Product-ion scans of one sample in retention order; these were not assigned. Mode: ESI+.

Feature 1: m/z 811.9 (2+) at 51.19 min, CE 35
(308.2,2%)|(439.3,1%)|(456.3,2%)|(538.3,1%)|(626.3,1%)|(666.4,16%)|(667.4,1%)|(671.7,2%)|(680.3,49%)|(681.1,16%)|(682.2,1%)|(722.9,11%)|(723.6,5%)|(727.9,3%)|(728.6,4%)|(736.9,100%)|(737.6,34%)|(788.4,17%)|(789.1,8%)|(793.7,10%)|(794.6,3%)|(802.3,8%)|(994.4,2%)|(995.5,3%)|(996.4,1%)|(1065.5,4%)|(1066.5,7%)|(1067.5,2%)|(1164.5,7%)|(1165.5,18%)|(1166.5,7%)|(1167.5,2%)|(1221.5,3%)|(1222.6,7%)|(1223.6,3%)|(1359.6,1%)

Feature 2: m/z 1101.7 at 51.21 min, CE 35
(339.2,5%)|(357.3,1%)|(372.1,2%)|(388.2,1%)|(391.4,3%)|(485.3,14%)|(486.2,8%)|(504.3,4%)|(514.3,3%)|(536.3,2%)|(598.4,3%)|(607.3,9%)|(617.1,1%)|(619.4,1%)|(632.4,3%)|(636.7,1%)|(637.4,2%)|(647.3,26%)|(665.3,100%)|(730.5,1%)|(745.3,2%)|(833.4,2%)|(834.3,2%)|(859.4,1%)|(873.5,1%)|(874.7,1%)|(875.5,2%)|(891.5,8%)|(892.4,6%)|(970.5,6%)|(988.0,1%)|(988.6,2%)|(1043.3,16%)|(1073.6,2%)|(1083.6,37%)

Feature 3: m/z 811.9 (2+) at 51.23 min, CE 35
(308.2,3%)|(439.2,1%)|(456.2,2%)|(538.3,2%)|(666.3,14%)|(667.0,6%)|(671.9,2%)|(680.3,55%)|(681.0,25%)|(682.6,2%)|(722.9,13%)|(723.6,7%)|(728.1,6%)|(729.0,2%)|(736.8,100%)|(737.5,58%)|(780.2,2%)|(788.6,28%)|(789.5,3%)|(793.7,11%)|(794.6,5%)|(802.2,11%)|(994.4,3%)|(995.5,4%)|(996.5,1%)|(1065.5,4%)|(1066.5,8%)|(1067.5,3%)|(1164.6,11%)|(1165.6,18%)|(1166.6,9%)|(1167.6,2%)|(1221.6,4%)|(1222.6,9%)|(1223.6,4%)|(1359.7,1%)

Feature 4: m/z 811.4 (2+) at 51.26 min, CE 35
(308.2,2%)|(421.4,1%)|(439.2,2%)|(456.3,2%)|(538.3,2%)|(555.2,1%)|(626.4,1%)|(666.2,14%)|(667.0,3%)|(671.6,1%)|(680.2,50%)|(681.0,8%)|(722.8,14%)|(723.5,3%)|(727.4,1%)|(728.1,5%)|(736.7,100%)|(737.5,18%)|(788.2,18%)|(789.1,6%)|(793.2,6%)|(794.0,6%)|(801.8,4%)|(802.5,1%)|(994.5,2%)|(995.5,3%)|(1065.5,6%)|(1066.5,6%)|(1067.5,2%)|(1164.5,12%)|(1165.6,14%)|(1166.6,4%)|(1221.5,4%)|(1222.6,6%)|(1223.6,2%)|(1359.6,1%)

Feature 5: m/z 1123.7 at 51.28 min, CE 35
(863.4,2%)|(898.7,2%)|(948.6,1%)|(994.6,7%)|(1037.6,4%)|(1061.6,2%)|(1065.6,100%)|(1066.7,4%)|(1095.7,4%)|(1105.7,24%)|(1106.7,1%)

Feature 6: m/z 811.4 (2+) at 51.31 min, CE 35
(308.2,2%)|(421.2,1%)|(439.2,2%)|(456.2,2%)|(538.3,2%)|(555.4,1%)|(626.4,1%)|(666.2,13%)|(667.0,2%)|(671.6,2%)|(680.1,51%)|(681.1,8%)|(722.7,13%)|(723.5,2%)|(727.7,4%)|(728.5,2%)|(736.6,100%)|(737.5,13%)|(788.2,18%)|(789.0,3%)|(793.2,7%)|(794.1,4%)|(801.7,5%)|(802.5,1%)|(994.4,3%)|(995.4,2%)|(1065.5,6%)|(1066.5,4%)|(1164.5,15%)|(1165.6,11%)|(1166.6,3%)|(1221.5,6%)|(1222.6,5%)|(1223.6,1%)

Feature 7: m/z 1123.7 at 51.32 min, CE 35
(863.5,2%)|(898.5,2%)|(948.6,1%)|(994.6,8%)|(1037.6,4%)|(1061.7,2%)|(1065.6,100%)|(1066.6,3%)|(1095.6,4%)|(1105.7,26%)|(1106.7,1%)

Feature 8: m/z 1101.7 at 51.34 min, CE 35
(339.1,5%)|(357.2,2%)|(372.2,2%)|(391.2,2%)|(485.3,18%)|(486.3,7%)|(504.3,4%)|(514.3,3%)|(536.3,2%)|(598.4,4%)|(607.3,10%)|(619.4,2%)|(632.4,4%)|(637.3,1%)|(647.3,33%)|(665.3,100%)|(712.3,1%)|(730.2,1%)|(745.4,2%)|(833.4,2%)|(834.3,2%)|(859.3,1%)|(873.5,2%)|(874.5,1%)|(875.5,1%)|(891.4,6%)|(892.3,6%)|(970.5,6%)|(988.4,4%)|(1043.4,19%)|(1073.5,3%)|(1083.6,31%)

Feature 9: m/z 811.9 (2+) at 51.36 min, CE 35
(308.2,3%)|(439.3,2%)|(456.2,2%)|(665.8,3%)|(666.6,15%)|(672.0,2%)|(680.3,50%)|(681.1,25%)|(682.8,1%)|(722.9,15%)|(723.6,5%)|(727.8,3%)|(728.6,5%)|(736.8,100%)|(737.5,51%)|(780.3,2%)|(788.6,26%)|(789.5,3%)|(793.4,5%)|(794.1,9%)|(795.1,2%)|(801.9,4%)|(802.5,6%)|(994.5,3%)|(995.4,4%)|(1065.5,4%)|(1066.5,8%)|(1067.5,3%)|(1164.5,8%)|(1165.5,20%)|(1166.5,8%)|(1167.7,2%)|(1221.6,3%)|(1222.6,8%)|(1223.6,4%)|(1359.6,2%)

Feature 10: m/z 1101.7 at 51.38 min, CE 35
(339.1,5%)|(357.2,2%)|(372.2,2%)|(391.2,3%)|(485.3,17%)|(486.2,7%)|(504.2,4%)|(514.2,3%)|(536.2,2%)|(598.3,3%)|(607.2,10%)|(632.4,4%)|(647.4,29%)|(665.3,100%)|(712.4,1%)|(745.3,3%)|(778.5,1%)|(834.4,2%)|(857.4,1%)|(859.5,2%)|(873.7,3%)|(875.2,2%)|(891.4,7%)|(892.5,7%)|(970.5,6%)|(988.4,3%)|(1043.4,18%)|(1073.5,2%)|(1083.6,28%)

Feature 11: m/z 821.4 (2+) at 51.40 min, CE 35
(396.2,13%)|(478.3,21%)|(577.3,11%)|(583.4,18%)|(648.4,13%)|(659.8,11%)|(668.5,58%)|(677.0,23%)|(680.3,13%)|(682.5,73%)|(691.1,20%)|(701.9,12%)|(724.8,18%)|(725.5,14%)|(733.6,25%)|(739.0,42%)|(747.3,13%)|(771.0,10%)|(799.1,25%)|(804.2,64%)|(812.7,100%)|(813.5,16%)|(962.4,18%)|(963.4,10%)|(1059.4,13%)|(1070.5,12%)|(1133.5,35%)|(1134.6,18%)|(1141.5,11%)|(1169.5,32%)|(1170.5,16%)|(1226.5,40%)|(1227.6,24%)|(1246.6,35%)|(1247.6,22%)|(1363.6,10%)

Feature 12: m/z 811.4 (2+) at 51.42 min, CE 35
(308.3,3%)|(439.3,1%)|(456.3,2%)|(538.2,2%)|(626.4,1%)|(666.1,12%)|(667.0,3%)|(671.4,3%)|(679.8,22%)|(680.5,34%)|(681.5,2%)|(722.7,13%)|(723.5,3%)|(728.0,6%)|(736.7,100%)|(737.5,21%)|(780.5,1%)|(788.2,18%)|(789.0,7%)|(793.2,6%)|(794.1,5%)|(801.8,4%)|(802.5,1%)|(994.4,3%)|(995.4,2%)|(1065.5,6%)|(1066.5,6%)|(1067.5,1%)|(1164.5,14%)|(1165.5,15%)|(1166.5,4%)|(1221.5,6%)|(1222.6,5%)|(1223.6,2%)|(1359.7,1%)

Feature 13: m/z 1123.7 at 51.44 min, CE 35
(863.5,3%)|(898.6,1%)|(948.6,1%)|(994.6,7%)|(1037.6,3%)|(1061.6,1%)|(1065.6,100%)|(1066.6,3%)|(1095.7,3%)|(1105.7,24%)

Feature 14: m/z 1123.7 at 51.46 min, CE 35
(863.5,2%)|(898.6,2%)|(948.6,1%)|(994.6,7%)|(1037.7,4%)|(1061.8,2%)|(1065.6,100%)|(1066.6,3%)|(1095.6,4%)|(1105.7,24%)

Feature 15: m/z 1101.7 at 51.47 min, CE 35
(339.2,6%)|(357.2,2%)|(372.2,2%)|(391.3,3%)|(485.3,21%)|(486.4,7%)|(504.3,5%)|(514.2,3%)|(536.3,3%)|(598.4,2%)|(607.3,11%)|(619.4,2%)|(632.4,4%)|(637.4,2%)|(647.4,30%)|(665.3,100%)|(730.4,1%)|(745.3,3%)|(833.4,1%)|(834.4,2%)|(859.4,2%)|(873.5,2%)|(874.5,2%)|(875.3,2%)|(891.3,7%)|(892.3,6%)|(970.6,6%)|(988.5,4%)|(1043.4,17%)|(1073.5,3%)|(1083.6,32%)

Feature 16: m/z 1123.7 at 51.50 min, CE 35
(863.4,3%)|(898.6,2%)|(948.7,1%)|(994.6,8%)|(1037.6,4%)|(1061.7,2%)|(1065.6,100%)|(1066.6,3%)|(1095.7,3%)|(1105.6,24%)

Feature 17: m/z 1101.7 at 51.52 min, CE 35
(339.2,6%)|(357.3,2%)|(372.2,2%)|(391.4,2%)|(485.3,18%)|(486.3,7%)|(504.3,4%)|(514.3,3%)|(536.3,2%)|(598.4,2%)|(607.4,10%)|(619.4,2%)|(632.3,2%)|(637.4,1%)|(647.3,26%)|(665.3,100%)|(712.6,1%)|(745.3,3%)|(778.3,1%)|(834.4,3%)|(859.4,2%)|(873.6,2%)|(874.6,1%)|(875.5,1%)|(891.4,7%)|(892.5,5%)|(970.5,5%)|(988.4,4%)|(1043.4,16%)|(1073.6,2%)|(1083.6,31%)

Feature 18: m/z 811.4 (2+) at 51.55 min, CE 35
(308.1,3%)|(439.3,2%)|(456.1,3%)|(538.3,2%)|(626.3,1%)|(666.2,12%)|(666.9,4%)|(680.2,52%)|(681.0,13%)|(722.5,6%)|(723.2,9%)|(728.2,6%)|(736.4,34%)|(737.1,100%)|(764.3,1%)|(788.2,20%)|(789.1,6%)|(793.5,11%)|(794.5,3%)|(802.1,8%)|(994.4,3%)|(995.4,3%)|(1065.6,7%)|(1066.5,5%)|(1067.5,2%)|(1164.6,13%)|(1165.6,15%)|(1166.6,5%)|(1221.5,4%)|(1222.5,6%)|(1223.6,3%)|(1359.5,1%)

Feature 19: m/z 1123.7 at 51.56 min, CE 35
(863.5,3%)|(898.5,2%)|(948.6,1%)|(994.6,7%)|(1037.6,4%)|(1061.7,2%)|(1065.6,100%)|(1066.7,4%)|(1095.7,4%)|(1105.7,24%)|(1106.8,1%)

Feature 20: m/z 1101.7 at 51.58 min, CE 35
(339.2,4%)|(357.3,2%)|(372.2,2%)|(391.3,3%)|(485.3,17%)|(486.3,7%)|(504.3,3%)|(514.3,2%)|(535.2,2%)|(536.1,2%)|(598.3,3%)|(607.3,9%)|(619.3,2%)|(632.2,3%)|(637.3,2%)|(647.3,23%)|(665.3,100%)|(712.4,1%)|(730.4,1%)|(745.3,2%)|(833.4,2%)|(834.3,1%)|(859.4,2%)|(873.3,1%)|(874.5,1%)|(891.4,6%)|(892.5,6%)|(970.5,4%)|(988.4,3%)|(1043.4,17%)|(1073.5,2%)|(1083.6,28%)

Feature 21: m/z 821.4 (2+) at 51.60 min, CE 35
(396.2,17%)|(478.3,24%)|(577.4,12%)|(583.4,20%)|(648.5,14%)|(668.3,32%)|(669.0,30%)|(673.7,12%)|(677.1,29%)|(682.6,78%)|(691.0,28%)|(693.6,14%)|(702.0,16%)|(725.1,27%)|(733.4,12%)|(734.2,14%)|(738.8,31%)|(739.6,23%)|(792.2,11%)|(798.9,15%)|(799.6,19%)|(804.2,52%)|(805.1,32%)|(812.8,100%)|(813.6,33%)|(962.4,17%)|(1059.4,13%)|(1070.5,12%)|(1133.5,29%)|(1134.5,17%)|(1169.5,38%)|(1170.5,21%)|(1226.6,40%)|(1227.6,25%)|(1246.6,40%)|(1247.6,23%)

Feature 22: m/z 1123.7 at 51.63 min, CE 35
(863.4,2%)|(898.7,2%)|(948.6,1%)|(994.6,8%)|(1037.6,4%)|(1061.7,1%)|(1065.6,100%)|(1066.6,3%)|(1095.7,4%)|(1105.6,24%)|(1106.7,1%)

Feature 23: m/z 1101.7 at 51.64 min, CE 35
(339.3,6%)|(357.2,2%)|(372.2,2%)|(391.3,3%)|(485.3,21%)|(486.3,7%)|(504.4,5%)|(514.4,3%)|(535.3,1%)|(536.3,2%)|(598.3,2%)|(607.3,10%)|(619.4,2%)|(632.4,3%)|(637.4,1%)|(647.3,30%)|(665.3,100%)|(712.5,1%)|(730.3,2%)|(745.4,3%)|(833.4,1%)|(834.4,2%)|(859.4,1%)|(873.6,2%)|(875.5,2%)|(891.4,7%)|(892.5,6%)|(970.5,7%)|(988.5,4%)|(1043.4,18%)|(1073.6,3%)|(1083.6,29%)

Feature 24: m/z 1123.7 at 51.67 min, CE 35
(863.6,2%)|(898.7,1%)|(948.7,1%)|(994.6,7%)|(1037.7,4%)|(1061.7,1%)|(1065.6,100%)|(1066.6,4%)|(1095.7,3%)|(1105.6,22%)

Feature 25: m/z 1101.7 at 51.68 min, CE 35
(339.2,6%)|(357.3,1%)|(372.3,2%)|(391.3,3%)|(485.3,17%)|(486.2,9%)|(504.2,4%)|(514.3,4%)|(536.3,2%)|(598.4,2%)|(607.3,11%)|(619.3,2%)|(632.4,4%)|(637.5,1%)|(647.4,28%)|(665.3,100%)|(712.5,2%)|(745.2,3%)|(833.3,2%)|(834.4,3%)|(859.5,2%)|(873.4,1%)|(874.7,1%)|(875.5,1%)|(891.4,6%)|(892.4,5%)|(970.4,5%)|(988.4,3%)|(1043.4,16%)|(1073.6,3%)|(1083.7,26%)

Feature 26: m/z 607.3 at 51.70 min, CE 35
(195.2,1%)|(227.2,1%)|(265.2,1%)|(363.2,9%)|(364.2,1%)|(395.2,100%)|(396.4,10%)|(575.3,4%)|(591.4,1%)

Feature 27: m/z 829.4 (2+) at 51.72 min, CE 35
(344.4,5%)|(526.3,4%)|(538.2,4%)|(583.4,100%)|(584.4,15%)|(629.2,3%)|(630.5,5%)|(631.8,7%)|(644.9,5%)|(663.0,3%)|(664.3,4%)|(680.3,9%)|(692.6,8%)|(700.8,6%)|(701.4,12%)|(707.3,6%)|(710.0,27%)|(797.4,19%)|(798.0,8%)|(808.6,9%)|(811.2,4%)|(812.2,22%)|(812.9,4%)|(820.4,3%)|(821.1,8%)|(850.4,6%)|(960.3,6%)|(961.4,5%)|(978.4,8%)|(987.4,3%)|(1040.3,3%)|(1057.5,14%)|(1058.4,41%)|(1059.5,10%)|(1075.4,25%)|(1076.3,7%)

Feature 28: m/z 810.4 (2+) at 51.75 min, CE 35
(308.2,2%)|(421.2,1%)|(439.3,2%)|(456.2,2%)|(538.3,2%)|(555.3,1%)|(609.4,1%)|(666.0,15%)|(671.2,2%)|(680.0,56%)|(681.3,2%)|(722.6,16%)|(727.4,3%)|(728.0,4%)|(736.5,100%)|(779.3,1%)|(780.4,1%)|(788.1,16%)|(793.1,9%)|(793.9,2%)|(801.6,2%)|(994.4,4%)|(995.5,2%)|(1065.5,9%)|(1066.5,3%)|(1136.6,1%)|(1164.5,20%)|(1165.5,7%)|(1221.5,9%)|(1222.6,3%)|(1358.6,1%)

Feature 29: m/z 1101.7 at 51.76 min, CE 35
(339.2,4%)|(357.3,2%)|(372.3,2%)|(391.3,4%)|(422.2,1%)|(438.4,1%)|(485.4,19%)|(486.3,7%)|(504.3,6%)|(514.4,3%)|(536.2,3%)|(598.3,5%)|(604.2,1%)|(607.3,11%)|(619.4,2%)|(632.3,3%)|(637.3,2%)|(647.3,25%)|(665.3,100%)|(730.3,1%)|(745.4,4%)|(833.2,1%)|(834.3,3%)|(859.3,2%)|(873.3,2%)|(875.3,2%)|(891.4,5%)|(892.4,7%)|(970.6,6%)|(988.5,4%)|(1043.4,16%)|(1073.5,3%)|(1083.6,28%)

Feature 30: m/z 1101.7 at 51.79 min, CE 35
(339.3,4%)|(357.1,2%)|(372.2,2%)|(391.2,2%)|(456.2,1%)|(485.3,16%)|(486.4,7%)|(504.4,4%)|(514.3,2%)|(535.3,1%)|(536.3,3%)|(598.4,2%)|(607.2,8%)|(619.4,2%)|(631.9,1%)|(632.6,4%)|(637.4,1%)|(647.3,29%)|(665.4,100%)|(712.5,1%)|(745.3,4%)|(778.4,1%)|(833.4,2%)|(834.4,2%)|(859.5,2%)|(875.5,2%)|(891.5,8%)|(892.4,6%)|(970.5,4%)|(988.6,4%)|(1043.4,19%)|(1073.5,2%)|(1083.6,29%)

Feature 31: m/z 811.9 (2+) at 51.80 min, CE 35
(308.2,2%)|(439.3,1%)|(456.3,1%)|(538.3,1%)|(666.3,10%)|(667.1,4%)|(672.1,1%)|(680.3,35%)|(681.1,18%)|(722.9,10%)|(723.6,5%)|(728.1,5%)|(729.1,1%)|(737.0,100%)|(738.0,6%)|(788.4,12%)|(789.1,10%)|(793.7,8%)|(794.5,3%)|(802.2,5%)|(994.5,2%)|(995.5,3%)|(996.5,1%)|(1065.5,4%)|(1066.5,6%)|(1067.5,2%)|(1164.5,6%)|(1165.6,15%)|(1166.6,6%)|(1167.6,1%)|(1221.6,3%)|(1222.6,5%)|(1223.6,2%)|(1359.7,1%)

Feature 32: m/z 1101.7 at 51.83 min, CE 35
(339.1,6%)|(357.3,2%)|(372.3,2%)|(391.2,3%)|(485.3,17%)|(486.3,8%)|(504.3,4%)|(514.3,2%)|(536.3,2%)|(598.4,3%)|(607.4,10%)|(619.4,2%)|(632.3,4%)|(637.4,2%)|(647.3,25%)|(665.3,100%)|(712.4,1%)|(730.4,1%)|(745.3,4%)|(778.4,1%)|(833.4,1%)|(834.5,3%)|(859.4,2%)|(874.4,2%)|(875.4,1%)|(891.4,6%)|(892.3,7%)|(970.4,4%)|(988.6,4%)|(1042.9,3%)|(1043.6,17%)|(1073.6,2%)|(1083.7,28%)

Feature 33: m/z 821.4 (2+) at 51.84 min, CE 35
(396.2,20%)|(478.3,21%)|(583.4,25%)|(648.4,18%)|(659.7,17%)|(660.6,16%)|(668.2,53%)|(668.9,30%)|(674.0,16%)|(677.1,33%)|(682.5,100%)|(690.8,23%)|(693.5,22%)|(701.9,17%)|(725.1,42%)|(733.7,35%)|(738.9,48%)|(739.5,17%)|(747.2,17%)|(799.3,38%)|(804.2,83%)|(804.9,18%)|(812.4,54%)|(813.0,75%)|(962.5,21%)|(1042.5,16%)|(1059.3,30%)|(1070.4,24%)|(1133.5,39%)|(1169.5,42%)|(1170.6,28%)|(1226.5,55%)|(1227.5,27%)|(1246.6,50%)|(1247.6,30%)|(1363.5,15%)

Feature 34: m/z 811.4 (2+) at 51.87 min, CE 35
(308.3,2%)|(439.2,2%)|(456.2,2%)|(538.3,2%)|(555.4,1%)|(666.2,13%)|(666.9,2%)|(671.7,1%)|(680.2,55%)|(681.0,10%)|(722.4,6%)|(723.1,10%)|(727.7,3%)|(728.5,3%)|(736.7,100%)|(737.5,21%)|(780.4,1%)|(788.3,16%)|(789.0,5%)|(793.2,6%)|(794.0,7%)|(801.8,5%)|(802.4,2%)|(994.4,4%)|(995.5,3%)|(1065.5,6%)|(1066.4,6%)|(1067.5,2%)|(1137.7,1%)|(1164.5,12%)|(1165.5,14%)|(1166.5,5%)|(1221.6,5%)|(1222.6,6%)|(1223.6,2%)|(1359.6,1%)

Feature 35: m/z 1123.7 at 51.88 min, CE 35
(863.5,3%)|(898.6,2%)|(948.7,1%)|(994.6,8%)|(1037.7,4%)|(1061.7,2%)|(1065.6,100%)|(1066.6,3%)|(1095.7,3%)|(1105.6,24%)

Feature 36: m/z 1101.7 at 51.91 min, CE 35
(339.3,5%)|(357.2,1%)|(372.3,2%)|(391.3,3%)|(485.3,17%)|(486.3,7%)|(504.2,4%)|(514.2,3%)|(535.4,1%)|(536.3,2%)|(579.3,1%)|(598.3,4%)|(607.3,11%)|(619.4,1%)|(632.3,3%)|(637.4,2%)|(647.3,28%)|(665.3,100%)|(712.4,1%)|(745.4,4%)|(833.3,1%)|(834.4,2%)|(859.4,2%)|(873.5,1%)|(874.5,1%)|(875.4,1%)|(891.4,7%)|(892.5,6%)|(970.4,5%)|(988.5,3%)|(1043.4,19%)|(1073.6,2%)|(1083.0,2%)|(1083.7,27%)

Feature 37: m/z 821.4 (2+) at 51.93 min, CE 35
(396.4,15%)|(478.3,16%)|(577.4,15%)|(583.4,20%)|(648.3,20%)|(659.7,14%)|(668.5,53%)|(673.7,11%)|(677.1,31%)|(682.3,61%)|(682.9,27%)|(691.0,22%)|(693.6,12%)|(724.9,18%)|(730.2,12%)|(733.3,12%)|(734.0,17%)|(739.0,43%)|(747.6,13%)|(795.5,11%)|(799.2,28%)|(803.8,23%)|(804.6,53%)|(812.7,100%)|(813.5,15%)|(962.5,17%)|(1070.5,14%)|(1133.5,33%)|(1134.5,17%)|(1141.6,12%)|(1169.5,42%)|(1170.5,18%)|(1226.6,39%)|(1227.5,24%)|(1246.6,36%)|(1247.6,23%)

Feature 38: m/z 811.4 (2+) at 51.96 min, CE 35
(308.2,3%)|(421.3,1%)|(439.3,2%)|(456.3,2%)|(538.3,1%)|(657.8,1%)|(665.8,5%)|(666.6,14%)|(671.4,2%)|(680.2,55%)|(681.0,15%)|(722.8,14%)|(723.4,5%)|(727.8,4%)|(728.6,4%)|(736.1,4%)|(736.7,100%)|(737.6,28%)|(788.3,19%)|(789.1,5%)|(793.3,4%)|(794.0,7%)|(795.2,1%)|(801.7,3%)|(802.4,3%)|(994.4,3%)|(995.4,4%)|(1065.5,7%)|(1066.5,6%)|(1067.4,2%)|(1164.6,12%)|(1165.6,16%)|(1166.6,5%)|(1221.5,5%)|(1222.6,7%)|(1223.7,2%)

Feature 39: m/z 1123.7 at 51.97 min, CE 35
(863.5,3%)|(898.6,2%)|(948.6,1%)|(994.6,7%)|(1037.7,4%)|(1061.7,1%)|(1065.6,100%)|(1066.6,4%)|(1095.7,4%)|(1105.7,24%)

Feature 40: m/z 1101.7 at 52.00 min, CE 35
(339.2,6%)|(357.3,2%)|(372.2,2%)|(391.3,3%)|(485.3,18%)|(486.3,7%)|(504.3,4%)|(514.3,3%)|(535.3,1%)|(536.2,2%)|(598.5,3%)|(607.3,11%)|(619.3,2%)|(632.4,3%)|(637.3,1%)|(647.3,29%)|(665.3,100%)|(712.4,2%)|(730.3,1%)|(745.3,3%)|(778.4,1%)|(833.4,2%)|(834.3,2%)|(859.4,2%)|(873.4,2%)|(874.5,1%)|(875.4,1%)|(891.4,7%)|(892.5,7%)|(970.5,5%)|(988.4,5%)|(1043.5,19%)|(1073.4,2%)|(1083.6,33%)

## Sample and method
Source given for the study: Hevea brasiliensis
Acquired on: LTQ-FT (Thermo Fisher Scientific)
Sample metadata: tissue: leaf; organism: Hevea brasiliensis; isolate: KDRI2022_MSR1_SSP002
Study: Hevea brasiliensis leaf metabolite analysis
